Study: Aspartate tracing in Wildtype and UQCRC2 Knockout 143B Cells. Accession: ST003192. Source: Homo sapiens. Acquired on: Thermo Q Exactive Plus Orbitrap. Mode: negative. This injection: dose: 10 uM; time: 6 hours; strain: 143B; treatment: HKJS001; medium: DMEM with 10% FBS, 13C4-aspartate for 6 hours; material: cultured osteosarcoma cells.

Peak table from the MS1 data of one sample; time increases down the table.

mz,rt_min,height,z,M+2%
273.127,2.19,2.6e4,-,-
105.033,2.19,2.6e4,-,-
243.123,2.19,2.6e4,-,-
150.055,2.19,2.6e4,-,-
309.101,2.19,2.5e4,-,-
99.019,2.19,2.5e4,-,-
401.240,2.19,2.3e4,-,-
400.197,2.20,3.3e4,1,-
261.134,2.20,3.2e4,-,-
314.172,2.20,2.5e4,-,-
260.114,2.20,2.5e4,-,-
107.035,2.22,1.9e5,-,-
132.055,2.22,1.6e5,-,-
157.129,2.22,9.4e4,-,-
130.040,2.22,5.7e4,-,-
226.108,2.22,4.3e4,-,-
107.043,2.22,4.2e4,-,-
139.039,2.22,3.5e4,-,-
156.138,2.22,3.3e4,-,-
120.044,2.22,3.1e4,-,-
227.092,2.22,3.0e4,-,-
144.073,2.22,3.0e4,-,-
113.034,2.22,2.7e4,-,-
211.097,2.22,2.7e4,-,-
229.144,2.22,2.7e4,-,-
139.006,2.24,5.4e4,-,-
275.104,2.24,4.1e4,-,-
152.034,2.24,3.6e4,-,-
94.992,2.24,3.4e4,-,-
162.892,2.24,2.8e4,-,-
180.102,2.24,2.5e4,-,-
157.115,2.27,8.2e4,-,-
240.870,2.27,4.2e4,-,-
162.957,2.27,3.8e4,-,-
237.871,2.27,3.1e4,-,-
179.070,2.27,2.7e4,-,-
156.894,2.27,2.7e4,-,-
198.113,2.27,2.5e4,-,-
81.044,2.29,2.8e4,-,-
213.963,2.31,2.0e5,-,-
